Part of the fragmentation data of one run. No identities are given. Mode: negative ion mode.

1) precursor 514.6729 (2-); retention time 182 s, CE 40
0-10%: 52.2052,91.9107,150.1570,158.9251,233.4837,258.9170,282.5703,480.3865,606.9430
10-30%: 78.9590,134.0479
30-70%: 201.0717
70-100%: 202.0788,203.0872

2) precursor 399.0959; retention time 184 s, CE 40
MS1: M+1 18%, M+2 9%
0-10%: 163.0410,218.0233,399.0975
10-30%: 180.0670
30-70%: 201.0716
70-100%: 202.0788,203.0867

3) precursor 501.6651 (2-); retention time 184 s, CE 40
0-10%: 134.0478,202.1030
10-30%: 78.9592,201.0717
70-100%: 202.0788,203.0867

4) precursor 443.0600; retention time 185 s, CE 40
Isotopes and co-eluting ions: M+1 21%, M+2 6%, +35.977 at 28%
0-10%: 107.0509,180.0676
10-30%: 202.0501,443.0615
30-70%: 201.0716
70-100%: 202.0788,203.0870

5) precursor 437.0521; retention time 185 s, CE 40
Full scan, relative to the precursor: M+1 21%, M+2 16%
10-30%: 218.0228
30-70%: 201.0715
70-100%: 202.0788,203.0871

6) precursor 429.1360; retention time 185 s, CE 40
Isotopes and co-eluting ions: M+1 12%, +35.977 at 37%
0-10%: 202.0533
30-70%: 61.9884,201.0714
70-100%: 202.0788,203.0869

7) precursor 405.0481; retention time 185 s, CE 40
0-10%: 106.0427,107.0504,112.9880,142.9978,202.1029,405.0450
10-30%: 202.0493
30-70%: 201.0714
70-100%: 202.0788,203.0867

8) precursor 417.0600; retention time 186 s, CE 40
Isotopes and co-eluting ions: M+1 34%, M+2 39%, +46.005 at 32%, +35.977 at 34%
30-70%: 201.0717
70-100%: 202.0788,203.0867

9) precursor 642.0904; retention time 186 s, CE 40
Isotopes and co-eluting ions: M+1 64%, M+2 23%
0-10%: 83.9883,157.0338,202.9777,621.2677
30-70%: 201.0717
70-100%: 202.0788,203.0871

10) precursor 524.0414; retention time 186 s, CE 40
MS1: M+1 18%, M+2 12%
0-10%: 178.9048,202.0532,360.0344
30-70%: 201.0721
70-100%: 202.0788,203.0869

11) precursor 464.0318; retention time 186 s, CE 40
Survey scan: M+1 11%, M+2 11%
0-10%: 202.0500,269.1605,284.0530
30-70%: 201.0720
70-100%: 202.0788,203.0868

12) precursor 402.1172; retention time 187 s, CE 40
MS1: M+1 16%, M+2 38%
0-10%: 203.0512,371.3961
30-70%: 201.0717
70-100%: 202.0788,203.0871

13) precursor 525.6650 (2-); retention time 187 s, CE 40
0-10%: 63.3509,78.9593,136.7852,330.4247
30-70%: 201.0712
70-100%: 202.0788,203.0868

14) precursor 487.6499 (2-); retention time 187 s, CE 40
0-10%: 68.4692,134.0476,203.0525,697.0715
10-30%: 78.9591
30-70%: 201.0719
70-100%: 202.0788,203.0871

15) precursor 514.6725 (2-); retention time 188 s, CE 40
0-10%: 81.4352
10-30%: 78.9593
30-70%: 201.0719
70-100%: 202.0788,203.0874

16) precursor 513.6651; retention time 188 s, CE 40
0-10%: 78.9592,115.9963,137.0615
30-70%: 201.0719
70-100%: 202.0788,203.0870

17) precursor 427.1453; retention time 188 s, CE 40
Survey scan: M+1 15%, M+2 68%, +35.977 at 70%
0-10%: 59.0140,71.0142
30-70%: 201.0716
70-100%: 202.0788,203.0871

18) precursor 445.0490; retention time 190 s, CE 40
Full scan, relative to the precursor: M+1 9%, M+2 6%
0-10%: 78.9589,110.9855,134.9922,359.3828
10-30%: 134.0475,360.0730
30-70%: 201.0712
70-100%: 202.0788,203.0868

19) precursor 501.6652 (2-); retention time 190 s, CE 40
0-10%: 52.0904,80.4793,134.0471,201.0267,469.2543
10-30%: 78.9592,201.0726
70-100%: 202.0788,203.0870

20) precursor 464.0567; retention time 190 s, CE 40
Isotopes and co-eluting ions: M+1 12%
0-10%: 134.0475,203.0508,382.0571,441.4449,447.2815
30-70%: 201.0716
70-100%: 202.0788,203.0870

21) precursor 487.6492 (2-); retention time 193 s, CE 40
0-10%: 78.9589
30-70%: 201.0716
70-100%: 202.0788,203.0867

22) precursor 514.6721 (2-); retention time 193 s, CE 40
0-10%: 78.9592
30-70%: 201.0713
70-100%: 202.0788,203.0869

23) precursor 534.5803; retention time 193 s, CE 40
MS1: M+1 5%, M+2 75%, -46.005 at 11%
0-10%: 92.9284
30-70%: 201.0714
70-100%: 202.0788,203.0870

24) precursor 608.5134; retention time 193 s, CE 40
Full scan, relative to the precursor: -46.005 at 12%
0-10%: 92.9281,94.9254
30-70%: 201.0715
70-100%: 202.0788,203.0870

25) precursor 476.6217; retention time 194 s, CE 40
0-10%: 92.9283,94.9254,119.0167,202.1032
30-70%: 201.0714
70-100%: 202.0788,203.0869

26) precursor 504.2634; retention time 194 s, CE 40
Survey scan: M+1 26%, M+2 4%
0-10%: 119.0171
10-30%: 504.2635
30-70%: 201.0718
70-100%: 202.0788,203.0872

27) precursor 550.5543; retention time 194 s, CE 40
0-10%: 92.9281
10-30%: 201.0715
70-100%: 202.0788,203.0870

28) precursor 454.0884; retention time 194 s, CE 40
0-10%: 99.0090,202.1031
30-70%: 201.0716
70-100%: 202.0788,203.0867

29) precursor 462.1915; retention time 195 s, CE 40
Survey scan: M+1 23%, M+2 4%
0-10%: 78.9591,96.9700,143.0466,202.1031,306.0780
30-70%: 201.0714
70-100%: 202.0788,203.0870

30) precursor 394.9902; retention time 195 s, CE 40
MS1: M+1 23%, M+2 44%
0-10%: 78.9592,111.0203,116.9287,210.9420,238.9385,282.9629
10-30%: 168.9318,394.9903
30-70%: 138.9211,201.0716
70-100%: 202.0788,203.0871

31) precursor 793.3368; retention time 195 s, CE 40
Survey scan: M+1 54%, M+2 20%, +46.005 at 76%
30-70%: 201.0714
70-100%: 202.0788,203.0869

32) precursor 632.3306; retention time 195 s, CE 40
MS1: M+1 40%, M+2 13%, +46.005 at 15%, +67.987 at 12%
0-10%: 632.3376
30-70%: 201.0716
70-100%: 202.0788,203.0869

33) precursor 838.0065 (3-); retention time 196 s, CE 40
30-70%: 201.0717
70-100%: 202.0788,203.0870

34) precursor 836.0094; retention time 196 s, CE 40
30-70%: 201.0713
70-100%: 202.0788,203.0866

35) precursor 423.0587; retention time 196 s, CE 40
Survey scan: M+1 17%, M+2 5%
30-70%: 201.0717
70-100%: 202.0788,203.0870

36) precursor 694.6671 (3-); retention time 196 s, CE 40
0-10%: 67.2685,202.1030,203.0516,716.5339,1161.5994,1448.7532
30-70%: 201.0714
70-100%: 202.0788,203.0870

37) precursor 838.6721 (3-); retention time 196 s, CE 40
0-10%: 329.4441,606.8950,854.1139,1157.6958,2427.7488
30-70%: 201.0713
70-100%: 202.0788,203.0868

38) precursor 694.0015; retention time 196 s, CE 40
0-10%: 375.9092
10-30%: 201.0715
70-100%: 202.0788,203.0870

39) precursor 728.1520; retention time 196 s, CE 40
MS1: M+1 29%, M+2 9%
0-10%: 70.9819,442.2386,728.1555
10-30%: 78.9593
30-70%: 201.0716
70-100%: 202.0788,203.0871

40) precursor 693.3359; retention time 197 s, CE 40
30-70%: 201.0720
70-100%: 202.0788,203.0867

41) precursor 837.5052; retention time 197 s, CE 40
30-70%: 201.0712
70-100%: 202.0788,203.0871

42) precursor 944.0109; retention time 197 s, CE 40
0-10%: 87.9727,142.9729
30-70%: 201.0717
70-100%: 202.0788,203.0873

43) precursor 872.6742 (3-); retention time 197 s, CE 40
0-10%: 169.7390,485.3813,1821.0868
30-70%: 201.0712
70-100%: 202.0788,203.0868

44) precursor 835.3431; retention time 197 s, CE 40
0-10%: 67.0907,219.0800,545.8938
30-70%: 201.0719
70-100%: 202.0788,203.0872

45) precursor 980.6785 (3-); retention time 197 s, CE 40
0-10%: 109.2198,202.0538,2860.9399,2866.8557
30-70%: 201.0717
70-100%: 202.0788,203.0873

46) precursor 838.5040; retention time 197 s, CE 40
0-10%: 70.9460,201.0498
30-70%: 201.0716
70-100%: 202.0788,203.0867

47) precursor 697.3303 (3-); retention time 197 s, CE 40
0-10%: 203.0520
30-70%: 201.0716
70-100%: 202.0788,203.0870

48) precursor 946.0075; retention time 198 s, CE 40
30-70%: 201.0716
70-100%: 202.0788,203.0872

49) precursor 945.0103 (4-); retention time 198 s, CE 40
0-10%: 70.9462,203.0527,2100.7107,2427.3242,2862.7217
30-70%: 201.0711
70-100%: 202.0788,203.0867

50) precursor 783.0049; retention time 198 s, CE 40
0-10%: 86.0715,445.1656
30-70%: 201.0714
70-100%: 202.0788,203.0871

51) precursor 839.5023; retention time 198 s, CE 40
0-10%: 202.1030,333.2798
10-30%: 201.0710
70-100%: 202.0788,203.0868

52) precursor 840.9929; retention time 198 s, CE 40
30-70%: 201.0716
70-100%: 202.0788,203.0873

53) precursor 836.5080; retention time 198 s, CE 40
0-10%: 659.2500
30-70%: 201.0716
70-100%: 202.0788,203.0868

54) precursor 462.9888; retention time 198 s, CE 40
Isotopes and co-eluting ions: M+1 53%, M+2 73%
0-10%: 89.9702
30-70%: 201.0714
70-100%: 202.0788,203.0870

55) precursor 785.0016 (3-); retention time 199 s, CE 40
30-70%: 201.0713
70-100%: 202.0788,203.0869

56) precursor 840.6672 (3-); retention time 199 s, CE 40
30-70%: 201.0713
70-100%: 202.0788,203.0870

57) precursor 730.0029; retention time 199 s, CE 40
30-70%: 201.0716
70-100%: 202.0788,203.0869

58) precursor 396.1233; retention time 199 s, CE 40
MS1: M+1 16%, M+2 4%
30-70%: 201.0714
70-100%: 202.0788,203.0871

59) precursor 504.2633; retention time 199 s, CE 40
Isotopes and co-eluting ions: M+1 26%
0-10%: 504.2614
30-70%: 201.0717
70-100%: 202.0788,203.0871

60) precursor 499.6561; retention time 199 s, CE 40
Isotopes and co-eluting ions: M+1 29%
30-70%: 201.0714
70-100%: 202.0788,203.0870

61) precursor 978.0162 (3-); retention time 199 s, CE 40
30-70%: 201.0715
70-100%: 202.0788,203.0871

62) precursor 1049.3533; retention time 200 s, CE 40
30-70%: 201.0713
70-100%: 202.0788,203.0870

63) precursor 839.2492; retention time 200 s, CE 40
30-70%: 201.0715
70-100%: 202.0788,203.0871

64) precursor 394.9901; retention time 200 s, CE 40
30-70%: 201.0715
70-100%: 202.0788,203.0871

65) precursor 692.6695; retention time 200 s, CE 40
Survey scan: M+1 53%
30-70%: 201.0715
70-100%: 202.0788,203.0871

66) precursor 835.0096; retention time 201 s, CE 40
30-70%: 201.0714
70-100%: 202.0788,203.0869

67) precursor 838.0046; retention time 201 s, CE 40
0-10%: 142.9732
30-70%: 201.0717
70-100%: 202.0788,203.0871

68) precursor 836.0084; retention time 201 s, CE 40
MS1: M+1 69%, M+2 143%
0-10%: 202.1029
10-30%: 201.0712
70-100%: 202.0788,203.0870

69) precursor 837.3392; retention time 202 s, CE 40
0-10%: 411.0404
30-70%: 201.0716
70-100%: 202.0788,203.0869

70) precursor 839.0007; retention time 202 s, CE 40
0-10%: 555.8768
30-70%: 201.0715
70-100%: 202.0788,203.0869

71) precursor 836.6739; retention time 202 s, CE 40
30-70%: 201.0714
70-100%: 202.0788,203.0869

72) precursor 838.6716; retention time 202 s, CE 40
30-70%: 201.0714
70-100%: 202.0788,203.0869

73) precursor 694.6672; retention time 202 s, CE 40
0-10%: 191.1219,202.1030
30-70%: 201.0717
70-100%: 202.0788,203.0871

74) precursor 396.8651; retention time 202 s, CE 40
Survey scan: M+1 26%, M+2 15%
0-10%: 146.8673
10-30%: 396.8655
30-70%: 201.0717
70-100%: 202.0788,203.0872

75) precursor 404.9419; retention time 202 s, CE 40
30-70%: 201.0717
70-100%: 202.0788,203.0870

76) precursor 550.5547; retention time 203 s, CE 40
0-10%: 94.9254,202.1031
10-30%: 92.9284
30-70%: 201.0714
70-100%: 202.0788,203.0875

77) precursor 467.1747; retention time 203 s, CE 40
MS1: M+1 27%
0-10%: 203.0536,467.1758
30-70%: 201.0718
70-100%: 202.0788,203.0870

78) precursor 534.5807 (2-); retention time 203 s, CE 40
0-10%: 92.9282,94.9249
30-70%: 201.0714
70-100%: 202.0788,203.0870

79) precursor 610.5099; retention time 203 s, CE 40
0-10%: 92.9283
30-70%: 201.0717
70-100%: 202.0788,203.0868

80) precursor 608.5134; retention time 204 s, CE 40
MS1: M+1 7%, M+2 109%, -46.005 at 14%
0-10%: 92.9281,361.6961,569.3774
30-70%: 201.0716
70-100%: 202.0788,203.0872

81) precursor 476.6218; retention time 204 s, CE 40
0-10%: 92.9283,202.0560,309.7459
30-70%: 201.0715
70-100%: 202.0788,203.0873

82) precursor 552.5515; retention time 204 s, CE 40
0-10%: 202.1028
30-70%: 201.0718
70-100%: 202.0788,203.0874

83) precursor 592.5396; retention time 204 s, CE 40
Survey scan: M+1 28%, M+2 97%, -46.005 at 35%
0-10%: 147.1802,278.9044,401.0579
30-70%: 201.0716
70-100%: 202.0788,203.0871

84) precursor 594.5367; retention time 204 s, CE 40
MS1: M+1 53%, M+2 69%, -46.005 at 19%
0-10%: 94.9250,576.1664
30-70%: 201.0718
70-100%: 202.0788,203.0873

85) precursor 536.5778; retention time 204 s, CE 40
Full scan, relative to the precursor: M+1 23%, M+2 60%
0-10%: 203.0524,342.4042
30-70%: 201.0713
70-100%: 202.0788,203.0870

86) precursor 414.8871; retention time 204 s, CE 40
30-70%: 201.0717
70-100%: 202.0788,203.0872

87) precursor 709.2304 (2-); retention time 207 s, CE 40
30-70%: 201.0716
70-100%: 202.0788,203.0869

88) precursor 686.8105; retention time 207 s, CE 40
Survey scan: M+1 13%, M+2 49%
10-30%: 156.9908,294.9029,392.8806
30-70%: 59.0139,201.0712
70-100%: 202.0788,203.0871

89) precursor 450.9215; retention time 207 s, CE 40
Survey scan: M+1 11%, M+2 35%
10-30%: 201.0715
30-70%: 156.9909,202.0788,203.0872
70-100%: 59.0139

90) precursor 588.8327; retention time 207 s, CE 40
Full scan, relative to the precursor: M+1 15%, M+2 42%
0-10%: 392.8812
10-30%: 156.9909,294.9031
30-70%: 59.0139,201.0717
70-100%: 202.0788,203.0870

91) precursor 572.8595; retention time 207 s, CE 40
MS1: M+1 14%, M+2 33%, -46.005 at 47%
0-10%: 59.0140
30-70%: 201.0716
70-100%: 202.0788,203.0871

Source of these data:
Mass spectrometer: Thermo Orbitrap Exploris 120
This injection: run type: pooled QC; material: Colon; chromatography: HILIC; Premier ZHILIC column (2.1 × 100 mm, 1.7 μm)
Dataset: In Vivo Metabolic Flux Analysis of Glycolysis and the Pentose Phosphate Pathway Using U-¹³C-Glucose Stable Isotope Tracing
